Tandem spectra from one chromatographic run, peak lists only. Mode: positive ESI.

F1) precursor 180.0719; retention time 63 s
107.030 24%, 108.026 25%, 109.010 32%, 109.033 30%, 110.018 34%, 121.036 76%, 122.020 19%, 122.043 29%, 124.011 78%, 132.032 31%, 133.038 79%, 134.022 40%, 135.054 23%, 136.040 18%, 147.056 24%, 178.057 18%, 178.092 28%, 180.072 100%

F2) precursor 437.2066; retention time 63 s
110.029 100%, 141.066 24%, 155.058 11%, 156.043 92%, 157.046 10%, 163.007 17%, 169.065 13%, 181.042 8%, 181.070 10%, 195.060 17%, 211.082 73%, 212.084 9%, 227.090 11%, 260.073 14%, 434.174 9%, 435.174 10%, 435.206 8%, 437.206 20%

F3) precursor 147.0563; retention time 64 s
80.001 5%, 104.006 7%, 105.013 10%, 106.022 7%, 107.029 4%, 110.018 4%, 117.017 7%, 118.024 4%, 119.020 4%, 120.040 6%, 122.021 4%, 130.026 4%, 131.022 47%, 132.031 96%, 133.016 8%, 133.034 9%, 145.041 18%, 147.057 100%

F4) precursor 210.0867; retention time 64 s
95.999 29%, 122.044 29%, 123.052 74%, 134.023 26%, 134.047 25%, 135.054 72%, 136.038 26%, 147.057 50%, 148.040 32%, 149.073 100%, 150.057 29%, 151.052 27%, 162.059 34%, 164.074 71%, 177.072 43%, 192.074 27%, 208.106 32%, 210.087 44%

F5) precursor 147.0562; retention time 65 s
79.004 3%, 80.000 5%, 91.008 8%, 104.006 11%, 105.013 6%, 106.022 7%, 107.030 6%, 117.015 7%, 118.023 6%, 120.040 9%, 122.019 3%, 130.028 4%, 131.022 45%, 132.031 85%, 133.014 8%, 133.035 10%, 145.041 19%, 147.056 100%

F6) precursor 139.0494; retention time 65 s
83.012 11%, 91.008 9%, 92.003 8%, 92.995 10%, 94.020 45%, 95.016 17%, 95.999 13%, 96.022 13%, 98.930 8%, 109.007 11%, 109.034 13%, 110.019 11%, 111.011 28%, 111.050 11%, 122.021 14%, 123.029 100%, 124.024 21%, 139.052 14%

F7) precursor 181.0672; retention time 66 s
107.018 5%, 108.025 10%, 109.033 10%, 110.017 4%, 121.036 83%, 122.043 28%, 123.049 4%, 124.011 13%, 125.032 4%, 132.031 7%, 133.038 100%, 134.023 9%, 134.041 8%, 135.055 16%, 145.041 6%, 147.056 4%, 150.046 5%, 163.055 4%

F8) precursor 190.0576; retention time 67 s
108.002 6%, 111.997 7%, 118.024 5%, 120.041 5%, 132.042 6%, 133.015 11%, 134.022 7%, 144.045 7%, 145.042 6%, 146.024 28%, 147.032 22%, 148.040 9%, 160.042 10%, 162.059 29%, 172.044 6%, 175.032 5%, 188.042 9%, 190.058 100%

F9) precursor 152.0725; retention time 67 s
80.000 60%, 93.011 26%, 94.019 31%, 95.999 30%, 107.029 24%, 108.003 25%, 109.009 31%, 110.018 85%, 122.020 55%, 123.028 52%, 124.036 89%, 126.016 50%, 134.023 33%, 136.039 25%, 137.046 100%, 150.020 38%, 150.056 43%, 152.073 99%

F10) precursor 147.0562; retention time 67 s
80.000 4%, 91.009 9%, 92.004 8%, 104.005 9%, 105.012 3%, 106.022 11%, 107.028 7%, 117.016 8%, 118.024 8%, 120.040 12%, 130.026 4%, 131.022 50%, 132.030 94%, 133.015 12%, 133.036 14%, 135.067 4%, 145.040 15%, 147.056 100%

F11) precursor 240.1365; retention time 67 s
84.032 18%, 96.036 40%, 98.052 27%, 108.002 36%, 122.021 20%, 123.004 43%, 124.072 19%, 126.016 20%, 135.007 24%, 137.024 22%, 148.041 22%, 149.030 18%, 163.006 39%, 178.055 33%, 192.073 43%, 238.085 20%, 238.121 23%, 240.137 100%

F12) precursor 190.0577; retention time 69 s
108.002 5%, 117.019 4%, 120.040 5%, 122.020 5%, 133.015 12%, 134.022 8%, 134.058 4%, 144.045 6%, 145.041 5%, 146.025 25%, 147.033 19%, 148.040 6%, 160.042 8%, 162.059 25%, 175.032 4%, 188.042 6%, 188.077 4%, 190.058 100%

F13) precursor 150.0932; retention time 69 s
80.001 100%, 80.985 28%, 104.006 35%, 107.029 85%, 108.002 37%, 109.009 28%, 110.017 39%, 120.040 56%, 122.021 61%, 123.027 41%, 124.035 45%, 132.042 86%, 133.040 33%, 134.021 35%, 134.058 26%, 137.047 74%, 148.040 34%, 150.093 50%

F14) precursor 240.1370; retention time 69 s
83.997 18%, 86.049 19%, 96.035 40%, 98.052 26%, 108.003 28%, 122.055 17%, 123.005 44%, 135.007 25%, 136.038 29%, 137.024 24%, 148.041 20%, 150.056 21%, 163.006 45%, 166.055 18%, 192.073 36%, 238.082 22%, 238.120 20%, 240.137 100%

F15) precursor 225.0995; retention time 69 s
126.016 26%, 133.038 47%, 134.022 27%, 134.049 29%, 135.053 42%, 136.039 41%, 142.085 38%, 145.042 25%, 147.057 100%, 148.041 27%, 148.062 26%, 159.059 68%, 161.074 86%, 164.038 45%, 177.070 33%, 178.056 33%, 189.074 62%, 207.087 29%

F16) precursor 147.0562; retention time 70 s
79.005 6%, 80.001 14%, 92.003 6%, 104.006 12%, 105.012 13%, 106.022 7%, 107.031 7%, 117.016 9%, 118.025 9%, 119.019 6%, 120.041 14%, 122.019 6%, 131.023 58%, 132.031 97%, 133.015 10%, 133.036 11%, 145.042 17%, 147.057 100%

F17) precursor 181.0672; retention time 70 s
107.018 4%, 108.026 6%, 109.033 6%, 121.036 81%, 122.043 26%, 125.031 4%, 132.030 4%, 133.038 100%, 134.023 6%, 134.042 8%, 135.054 17%, 145.040 5%, 150.044 4%, 163.054 4%

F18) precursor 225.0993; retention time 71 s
108.002 19%, 110.019 21%, 122.021 23%, 124.037 19%, 133.039 53%, 134.023 20%, 134.052 26%, 135.053 37%, 136.037 26%, 142.086 27%, 147.057 100%, 151.053 20%, 159.059 46%, 161.075 71%, 164.038 27%, 166.054 21%, 177.069 35%, 189.074 46%

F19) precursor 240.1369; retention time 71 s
83.997 29%, 84.032 22%, 86.048 21%, 96.035 30%, 98.052 29%, 108.000 38%, 122.021 22%, 123.005 40%, 135.007 30%, 148.041 20%, 163.007 47%, 164.038 19%, 165.068 23%, 192.072 26%, 197.100 25%, 238.084 29%, 238.121 26%, 240.136 100%

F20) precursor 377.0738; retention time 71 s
86.051 16%, 110.029 29%, 123.003 29%, 135.009 21%, 137.023 16%, 163.007 72%, 163.054 19%, 164.009 16%, 165.021 26%, 176.048 18%, 181.067 100%, 190.059 16%, 195.059 74%, 221.078 61%, 244.075 17%, 249.075 22%, 375.153 26%, 377.074 48%

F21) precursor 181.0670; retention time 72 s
107.017 5%, 108.026 7%, 109.033 5%, 121.036 87%, 122.043 25%, 125.032 3%, 132.030 3%, 133.038 100%, 134.024 4%, 134.042 9%, 135.054 18%, 145.040 5%, 150.044 5%, 163.054 5%

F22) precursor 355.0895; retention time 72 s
116.992 4%, 135.006 14%, 144.993 11%, 163.006 100%, 164.010 9%

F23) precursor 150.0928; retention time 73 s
80.000 83%, 94.020 35%, 95.999 25%, 106.022 28%, 107.030 100%, 108.037 36%, 120.041 50%, 122.020 41%, 123.027 54%, 124.035 23%, 132.043 56%, 133.015 29%, 134.023 34%, 135.066 57%, 137.046 68%, 148.040 39%, 148.077 38%, 150.093 71%

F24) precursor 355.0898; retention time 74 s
116.993 4%, 135.006 15%, 144.993 12%, 163.006 100%, 164.010 9%

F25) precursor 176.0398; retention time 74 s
80.000 8%, 80.984 19%, 107.029 17%, 108.002 29%, 126.015 11%, 130.027 26%, 131.034 26%, 132.040 12%, 133.014 64%, 134.020 12%, 144.044 41%, 146.024 17%, 146.061 16%, 148.040 27%, 159.033 9%, 160.041 8%, 174.060 100%, 176.040 20%

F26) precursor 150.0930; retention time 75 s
80.001 72%, 92.004 35%, 93.011 25%, 94.020 44%, 95.999 26%, 106.023 30%, 107.030 100%, 108.037 34%, 120.040 69%, 122.020 36%, 123.027 46%, 132.041 70%, 133.015 28%, 134.021 48%, 135.067 41%, 137.047 68%, 148.041 43%, 150.094 56%

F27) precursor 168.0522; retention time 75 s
80.000 8%, 95.004 100%, 96.005 9%, 108.001 13%, 110.018 13%, 120.042 8%, 121.036 15%, 122.020 33%, 123.028 21%, 124.036 34%, 136.038 15%, 138.018 10%, 140.035 16%, 148.041 77%, 149.044 17%, 150.020 11%, 166.054 45%, 168.050 8%

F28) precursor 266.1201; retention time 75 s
95.999 16%, 116.992 5%, 120.040 5%, 123.004 8%, 124.000 4%, 134.022 4%, 135.007 19%, 144.992 12%, 163.007 100%, 164.008 7%, 190.059 6%, 207.039 97%, 208.041 9%, 219.125 4%, 221.104 16%, 264.104 10%, 264.137 6%, 266.122 8%

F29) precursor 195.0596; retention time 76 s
83.011 7%, 108.997 4%, 110.029 23%, 123.003 13%, 138.029 100%, 139.031 5%, 195.060 28%

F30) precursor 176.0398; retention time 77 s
80.984 22%, 107.030 17%, 108.001 15%, 117.016 9%, 126.016 8%, 130.027 18%, 131.035 20%, 132.041 15%, 133.014 70%, 134.020 9%, 144.045 33%, 146.025 15%, 146.060 12%, 148.040 19%, 159.035 10%, 160.042 9%, 174.061 100%, 176.040 18%

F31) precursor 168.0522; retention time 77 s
95.004 98%, 96.007 9%, 110.017 14%, 121.036 19%, 122.021 16%, 123.027 16%, 124.036 42%, 125.003 13%, 126.013 6%, 136.040 9%, 137.010 6%, 138.019 8%, 140.034 16%, 148.041 100%, 149.043 11%, 150.022 6%, 166.055 51%, 166.091 6%

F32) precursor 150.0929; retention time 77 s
80.000 32%, 92.003 24%, 93.012 20%, 94.019 16%, 106.022 22%, 107.030 100%, 108.037 25%, 120.004 25%, 120.041 38%, 121.047 14%, 122.020 31%, 132.042 35%, 133.016 16%, 134.021 29%, 135.065 16%, 137.045 34%, 148.041 23%, 150.094 57%

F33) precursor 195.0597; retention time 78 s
83.012 6%, 108.997 5%, 110.029 23%, 123.003 11%, 138.029 100%, 139.032 5%, 195.060 28%

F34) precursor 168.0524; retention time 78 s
79.005 7%, 95.004 100%, 96.005 9%, 110.019 12%, 121.037 20%, 122.020 20%, 122.041 8%, 123.027 8%, 124.037 30%, 125.003 19%, 133.015 9%, 137.010 6%, 138.018 10%, 140.035 14%, 148.041 76%, 149.043 10%, 166.054 29%, 168.055 7%

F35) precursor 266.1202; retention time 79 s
95.999 14%, 116.992 6%, 123.004 4%, 134.023 3%, 135.007 17%, 144.993 15%, 163.007 99%, 164.010 8%, 190.061 4%, 207.039 100%, 208.042 14%, 219.124 3%, 221.104 9%, 264.103 5%, 264.139 6%, 266.121 5%

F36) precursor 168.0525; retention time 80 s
80.984 13%, 94.019 14%, 95.004 100%, 107.025 18%, 108.027 21%, 110.018 46%, 120.040 15%, 121.036 81%, 122.020 35%, 122.042 21%, 123.028 17%, 124.036 23%, 125.004 32%, 126.015 13%, 148.041 65%, 166.055 62%, 166.091 17%, 168.055 13%

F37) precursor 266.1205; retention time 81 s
95.999 14%, 116.993 5%, 134.022 3%, 135.007 20%, 144.993 16%, 163.006 100%, 164.010 8%, 207.039 99%, 208.043 11%, 221.103 8%, 264.106 6%, 264.139 5%, 266.121 5%

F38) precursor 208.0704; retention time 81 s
95.999 46%, 117.016 17%, 122.020 16%, 132.042 21%, 134.022 22%, 136.037 16%, 144.044 21%, 146.025 17%, 148.040 27%, 150.057 16%, 159.035 49%, 160.043 100%, 161.044 14%, 162.058 14%, 178.057 31%, 190.058 56%, 206.053 18%, 206.091 22%

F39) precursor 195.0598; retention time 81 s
83.012 6%, 108.998 4%, 110.029 24%, 123.003 15%, 136.039 4%, 138.030 100%, 139.033 6%, 195.060 29%

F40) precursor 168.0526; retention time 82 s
79.006 11%, 80.983 12%, 91.008 13%, 95.004 77%, 106.022 14%, 107.017 17%, 108.025 34%, 110.018 68%, 121.036 100%, 122.020 51%, 122.043 35%, 123.030 12%, 124.003 11%, 124.035 26%, 125.003 58%, 148.040 28%, 166.055 52%, 168.051 24%

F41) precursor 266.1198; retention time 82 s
95.999 14%, 116.992 6%, 135.007 17%, 136.038 3%, 144.993 13%, 163.007 96%, 164.009 8%, 207.039 100%, 208.042 11%, 221.104 5%, 264.103 4%, 266.120 4%

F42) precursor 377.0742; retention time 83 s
86.050 19%, 110.029 22%, 120.042 22%, 123.004 20%, 135.006 18%, 138.028 20%, 163.007 88%, 165.022 22%, 168.052 32%, 181.066 16%, 195.059 100%, 210.086 16%, 212.083 16%, 221.074 18%, 374.152 21%, 375.149 30%, 375.180 27%, 377.074 43%

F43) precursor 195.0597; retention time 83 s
83.012 6%, 108.997 4%, 110.029 20%, 123.003 13%, 138.029 100%, 139.033 6%, 195.060 30%

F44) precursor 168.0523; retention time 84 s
82.016 7%, 94.020 15%, 95.003 43%, 107.017 14%, 108.025 19%, 110.018 41%, 121.036 100%, 122.021 20%, 122.043 24%, 123.030 8%, 123.050 7%, 124.002 8%, 124.038 17%, 125.003 16%, 148.041 19%, 149.037 10%, 166.054 26%, 166.091 11%

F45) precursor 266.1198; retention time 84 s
95.999 14%, 116.992 4%, 135.007 16%, 144.993 11%, 163.007 99%, 164.010 8%, 207.039 100%, 208.042 12%, 221.104 6%, 264.104 5%, 264.138 3%

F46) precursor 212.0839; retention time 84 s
80.984 23%, 107.030 33%, 122.022 30%, 125.003 59%, 126.015 24%, 134.022 27%, 135.054 31%, 136.039 42%, 147.056 25%, 150.058 42%, 152.035 43%, 164.074 43%, 169.039 21%, 184.046 37%, 192.073 31%, 199.072 100%, 210.087 30%, 212.087 24%

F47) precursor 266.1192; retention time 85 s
95.999 15%, 116.992 5%, 135.007 17%, 144.993 13%, 163.006 100%, 164.010 8%, 207.039 96%, 208.042 10%, 221.103 8%, 264.139 4%

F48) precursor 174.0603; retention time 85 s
80.984 4%, 93.012 4%, 95.998 4%, 107.030 9%, 117.016 3%, 118.023 4%, 120.040 3%, 125.007 4%, 130.027 14%, 131.034 15%, 132.042 6%, 133.015 5%, 144.045 33%, 145.048 6%, 146.061 14%, 148.041 4%, 159.035 12%, 174.061 100%

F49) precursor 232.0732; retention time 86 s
95.004 5%, 122.020 9%, 134.023 7%, 138.018 8%, 144.044 11%, 151.028 17%, 160.043 5%, 172.044 8%, 186.062 7%, 188.042 26%, 188.077 7%, 189.046 6%, 200.043 24%, 204.075 6%, 215.068 60%, 216.073 10%, 230.094 41%, 232.073 100%

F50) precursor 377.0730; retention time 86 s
110.029 19%, 120.040 15%, 123.004 17%, 135.007 22%, 136.040 13%, 138.019 18%, 144.992 17%, 163.006 82%, 164.006 11%, 181.065 10%, 195.059 100%, 196.065 11%, 202.061 10%, 215.025 16%, 221.078 14%, 249.077 10%, 375.175 17%, 377.071 45%

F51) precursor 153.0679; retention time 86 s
80.001 10%, 92.999 11%, 106.022 16%, 107.018 38%, 108.026 46%, 109.009 15%, 109.033 42%, 110.018 16%, 121.036 18%, 122.044 12%, 123.052 10%, 125.032 17%, 133.038 14%, 134.022 15%, 135.054 100%, 136.058 11%, 137.047 31%, 151.087 11%

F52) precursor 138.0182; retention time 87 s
92.005 4%, 93.983 13%, 94.019 8%, 94.987 4%, 95.999 46%, 109.009 4%, 111.997 38%, 120.004 100%, 121.008 11%, 121.037 4%, 123.028 9%, 138.019 16%

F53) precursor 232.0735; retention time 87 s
95.004 7%, 122.021 12%, 132.043 4%, 134.022 6%, 138.019 8%, 144.045 8%, 151.029 13%, 172.044 6%, 186.062 5%, 188.042 24%, 188.077 5%, 189.047 7%, 200.044 21%, 204.075 6%, 215.068 50%, 216.073 9%, 230.094 31%, 232.074 100%

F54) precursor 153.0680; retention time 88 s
80.001 13%, 106.022 16%, 107.017 34%, 108.025 34%, 109.009 11%, 109.033 47%, 110.017 20%, 111.014 12%, 120.028 11%, 121.036 24%, 122.020 11%, 122.044 20%, 123.052 15%, 124.037 9%, 125.033 14%, 134.021 20%, 135.054 100%, 137.045 26%

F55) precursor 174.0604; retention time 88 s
80.984 9%, 94.020 5%, 107.030 14%, 125.007 6%, 130.027 18%, 131.035 18%, 132.042 8%, 133.015 6%, 134.023 7%, 144.045 30%, 145.048 4%, 146.060 11%, 148.041 6%, 158.027 5%, 159.035 9%, 160.031 5%, 172.045 4%, 174.061 100%

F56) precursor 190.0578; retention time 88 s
80.985 37%, 107.030 10%, 117.018 17%, 118.024 13%, 120.040 20%, 122.019 13%, 132.043 12%, 133.015 12%, 144.045 19%, 146.024 46%, 147.033 100%, 148.040 27%, 160.042 34%, 162.059 33%, 174.060 14%, 188.042 11%, 188.078 19%, 190.057 99%

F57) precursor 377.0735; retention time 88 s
120.040 14%, 123.006 11%, 135.007 26%, 138.021 23%, 144.992 19%, 163.006 81%, 164.010 16%, 165.023 11%, 168.052 10%, 181.069 17%, 195.060 100%, 196.065 20%, 215.026 11%, 221.076 10%, 273.010 12%, 374.159 11%, 375.149 22%, 377.075 39%

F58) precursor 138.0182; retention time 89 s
92.003 6%, 93.983 11%, 94.019 5%, 95.999 51%, 111.997 47%, 120.004 100%, 121.008 7%, 123.030 4%, 124.024 6%, 138.018 16%

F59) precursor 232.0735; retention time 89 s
95.003 5%, 122.020 18%, 134.022 7%, 138.018 6%, 144.044 9%, 151.028 16%, 172.045 6%, 175.033 4%, 186.062 5%, 188.042 25%, 188.078 5%, 189.047 6%, 200.043 16%, 204.076 7%, 215.069 43%, 216.073 6%, 230.094 25%, 232.074 100%

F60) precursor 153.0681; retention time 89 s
80.001 11%, 80.985 8%, 95.013 8%, 106.023 16%, 107.018 36%, 108.026 23%, 109.008 8%, 109.033 49%, 110.018 19%, 120.029 12%, 121.036 20%, 122.044 15%, 123.051 10%, 125.032 27%, 134.022 14%, 135.054 100%, 136.060 8%, 137.047 20%

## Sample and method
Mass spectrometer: impact HD
Run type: medium control
Material: ground coffee culture extract
Extract: 50% methanol in water
Time: day 7
Dataset: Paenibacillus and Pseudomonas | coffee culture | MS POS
